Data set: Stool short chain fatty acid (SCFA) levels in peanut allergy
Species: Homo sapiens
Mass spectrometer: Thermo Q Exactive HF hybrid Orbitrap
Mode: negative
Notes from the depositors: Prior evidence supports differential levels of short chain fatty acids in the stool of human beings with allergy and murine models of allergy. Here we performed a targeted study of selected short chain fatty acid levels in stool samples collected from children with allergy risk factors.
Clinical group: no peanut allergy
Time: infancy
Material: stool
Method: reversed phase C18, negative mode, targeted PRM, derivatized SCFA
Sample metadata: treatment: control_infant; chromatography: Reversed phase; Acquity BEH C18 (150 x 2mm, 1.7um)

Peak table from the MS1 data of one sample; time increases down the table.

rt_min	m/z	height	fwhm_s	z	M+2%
4.71	314.0749	1.3e4	5	-	-
4.71	154.9458	6.7e3	14	-	-
4.71	182.9881	5.2e3	5	-	-
4.72	365.8898	1.3e4	9	-	-
4.72	183.9127	8.7e3	16	-	-
4.72	166.0138	7.2e3	3	-	-
4.73	235.9917	1.9e4	10	-	-
4.73	207.9847	9.4e3	16	-	-
4.73	226.9007	7.3e3	13	-	-
4.73	154.9229	5.5e3	2	-	-
4.73	423.8437	7.7e3	10	-	-
4.73	278.0399	6.2e3	2	-	-
4.74	235.8602	1.5e4	2	-	-
4.74	252.0822	6.8e3	3	-	-
4.74	162.9818	6.6e3	4	-	-
4.74	267.9093	6.6e3	4	-	-
4.74	306.8594	6.0e3	5	-	-
4.74	195.9243	5.8e3	4	-	-
4.74	333.8781	5.2e3	5	-	-
4.74	228.9636	8.4e3	16	-	-
4.74	239.1231	7.5e3	7	-	-
4.74	230.7664	7.2e3	24	-	-
4.74	383.8522	6.9e3	12	-	-
4.74	481.8773	5.2e3	5	-	-
4.74	414.8907	5.1e3	3	-	-
4.75	174.9971	2.4e4	5	-	-
4.75	354.0950	2.2e4	3	-	-
4.75	353.8573	9.1e3	5	-	-
4.75	282.8802	8.5e3	46	-	-
4.75	323.9388	6.7e3	4	-	-
4.75	385.9397	5.9e3	6	-	-
4.76	182.9455	8.5e3	59	-	-
4.76	169.0864	7.1e3	15	-	-
4.76	483.8551	6.6e3	7	-	-
4.76	204.9367	6.3e3	9	-	-
4.76	292.8708	5.8e3	7	-	-
4.76	297.9756	5.4e3	2	-	-
4.76	411.8555	8.5e3	36	-	-
4.76	222.8859	6.7e3	5	-	-
4.76	230.9000	6.5e3	5	-	-
4.76	357.8579	6.3e3	3	-	-
4.76	400.1006	5.8e3	3	-	-
4.76	352.9200	5.5e3	4	-	-
4.76	234.7616	5.2e3	4	-	-
4.76	456.8797	5.0e3	3	-	-
4.77	199.8993	1.7e4	5	-	-
4.77	276.9226	9.6e3	15	-	-
4.77	207.8785	8.5e3	7	-	-
4.77	317.8927	5.7e3	3	-	-
4.77	155.0343	5.0e3	3	-	-
4.77	229.9878	3.0e4	4	-	-
4.77	222.9195	5.5e3	7	-	-
4.78	259.9196	8.4e3	14	-	-
4.78	158.8924	7.0e3	14	-	-
4.78	305.8612	6.8e3	5	-	-
4.78	400.9100	6.3e3	3	-	-
4.78	339.9126	9.5e3	9	-	-
4.78	290.9717	5.2e3	3	-	-
4.78	209.9290	5.0e3	1	-	-
4.78	166.0137	9.0e3	2	-	-
4.78	271.9249	7.4e3	6	-	-
4.78	254.9419	6.5e3	9	-	-
4.79	240.9030	6.9e3	8	-	-
4.79	300.9859	5.1e3	3	-	-
4.80	326.1000	1.1e4	3	-	-
4.80	396.8825	1.0e4	52	-	-
4.80	366.9313	6.3e3	7	-	-
4.80	174.8867	5.4e3	8	-	-
4.80	174.9150	2.2e4	5	-	-
4.80	213.8875	7.4e3	17	-	-
4.80	283.9547	6.6e3	2	-	-
4.80	323.9388	6.1e3	21	-	-
4.81	180.9301	1.1e4	6	-	-
4.81	199.8993	1.7e4	5	-	-
4.81	292.0557	1.5e4	4	-	-
4.81	260.0448	9.1e3	4	-	-
4.81	180.8130	9.0e3	9	-	-
4.81	320.9588	8.0e3	2	-	-
4.81	161.8934	7.7e3	20	-	-
4.81	301.8785	6.6e3	6	-	-
4.81	433.8375	6.3e3	6	-	-
4.81	190.9042	6.0e3	4	-	-
4.81	224.8830	5.3e3	2	-	-
4.81	237.8977	5.2e3	4	-	-
4.82	287.0639	2.2e4	4	-	-
4.82	293.0899	1.4e4	4	-	-
4.82	363.8899	7.2e3	13	-	-
4.82	308.9126	5.6e3	2	-	-
4.82	341.8666	5.5e3	5	-	-
4.82	323.9096	5.3e3	2	-	-
4.82	344.9797	6.5e3	3	-	-
4.82	261.9201	6.3e3	9	-	-
4.82	338.0613	6.0e3	3	-	-
4.82	168.9197	6.3e3	3	-	-
4.82	400.9101	5.6e3	3	-	-
4.82	394.8424	5.0e3	4	-	-
4.83	402.8994	1.0e4	61	-	-
4.83	210.9369	8.6e3	50	-	-
4.83	278.8537	6.0e3	5	-	-
4.83	155.0706	6.0e3	10	-	-
4.83	250.8844	5.2e3	2	-	-
4.83	256.9374	5.0e3	2	-	-
4.83	186.9336	6.0e3	8	-	-
4.83	411.8820	5.0e3	3	-	-
4.84	339.9124	8.4e3	6	-	-
4.84	249.9051	5.7e3	6	-	-
4.84	309.8801	5.2e3	3	-	-
4.84	198.8849	5.7e3	2	-	-
4.84	314.8744	5.5e3	2	-	-
4.84	363.8765	5.4e3	4	-	-
4.84	317.8926	5.2e3	2	-	-
4.85	489.8719	8.4e3	31	-	-
4.85	342.0949	6.9e3	2	-	-
4.85	395.0603	6.9e3	5	-	-
4.85	230.9000	6.8e3	3	-	-
4.85	177.9404	5.1e3	4	-	-
4.85	199.8993	1.8e4	2	-	-
4.85	235.9910	1.7e4	11	-	-
4.85	191.1074	8.7e3	29	-	-
4.85	159.8861	6.9e3	7	-	-
4.85	332.9327	6.4e3	7	-	-
4.85	227.9668	5.7e3	9	-	-
4.85	352.9200	5.6e3	10	-	-
4.85	200.9403	5.0e3	5	-	-
4.86	166.0137	6.4e3	2	-	-
4.86	197.0429	6.1e3	17	-	-
4.86	216.9371	5.5e3	6	-	-
4.86	154.9275	5.2e3	8	-	-
4.86	380.9234	5.6e3	3	-	-
4.86	181.0163	1.2e4	16	-	-
4.86	325.9070	8.6e3	28	-	-
4.86	324.9431	6.0e3	16	-	-
4.86	239.1231	6.0e3	7	-	-
4.86	218.9634	5.9e3	8	-	-
4.87	174.9969	2.3e4	11	-	-
4.87	462.0449	8.1e3	4	-	-
4.87	284.9324	5.9e3	2	-	-
4.87	288.9151	5.3e3	11	-	-
4.87	192.9324	6.5e3	4	-	-
4.87	393.8503	6.0e3	4	-	-
4.87	315.1106	5.6e3	2	-	-
4.87	169.0113	5.0e3	2	-	-
4.88	457.1587	1.2e4	3	-	-
4.88	225.0620	5.5e3	6	-	-
4.88	174.9153	1.8e4	6	-	-
4.88	312.9358	1.0e4	56	-	-
4.88	192.8901	6.1e3	5	-	-
4.88	213.8730	5.6e3	4	-	-
4.89	199.8993	1.7e4	3	-	-
4.89	295.9058	7.6e3	28	-	-
4.89	188.9490	5.4e3	4	-	-
4.89	384.8757	7.7e3	58	-	-
4.89	334.8811	6.4e3	6	-	-
4.89	231.8714	5.9e3	5	-	-
4.89	305.8612	5.1e3	3	-	-
4.90	180.9305	8.7e3	1	-	-
4.90	485.1535	7.2e3	3	-	-
4.90	318.9527	6.8e3	20	-	-
4.90	222.8859	5.8e3	5	-	-
4.90	475.8607	5.5e3	16	-	-
4.90	195.9068	5.4e3	4	-	-
4.90	290.9716	5.3e3	3	-	-
4.90	481.8775	5.5e3	5	-	-
4.90	358.0901	5.1e3	3	-	-
4.91	281.0896	2.6e4	4	-	-
4.92	417.9258	1.3e4	24	-	-
4.92	240.9248	5.6e3	2	-	-
4.92	226.9114	5.1e3	4	-	-
4.92	433.8375	5.0e3	5	-	-
4.92	168.9055	8.0e3	25	-	-
4.92	259.9195	7.6e3	15	-	-
4.92	353.8574	6.7e3	4	-	-
4.92	174.9335	6.0e3	2	-	-
4.92	223.9180	5.9e3	4	-	-
4.92	163.0394	5.4e3	2	-	-
4.93	362.9417	7.6e3	24	-	-
4.93	180.8129	7.6e3	5	-	-
4.93	226.9003	6.5e3	2	-	-
4.93	244.9605	6.5e3	14	-	-
4.93	308.9074	6.1e3	7	-	-
4.93	174.8867	6.0e3	5	-	-
4.93	483.8550	6.0e3	11	-	-
4.93	300.9197	5.9e3	5	-	-
4.93	423.8438	5.2e3	1	-	-
4.93	393.8503	5.0e3	3	-	-
4.93	184.8953	5.0e3	3	-	-
4.93	166.0136	6.2e3	5	-	-
4.93	384.8630	5.8e3	16	-	-
4.94	192.9707	7.6e3	47	-	-
4.94	174.9142	2.4e4	5	-	-
4.94	168.0021	8.3e3	40	-	-
4.94	332.9326	7.3e3	7	-	-
4.94	266.0788	7.3e3	3	-	-
4.94	242.8765	6.5e3	7	-	-
4.95	235.8621	1.7e4	7	-	-
4.95	207.8781	8.7e3	10	-	-
4.95	422.9457	6.7e3	4	-	-
4.95	169.0864	5.8e3	3	-	-
4.95	435.8948	5.3e3	2	-	-
4.95	176.8167	2.7e4	66	-	-
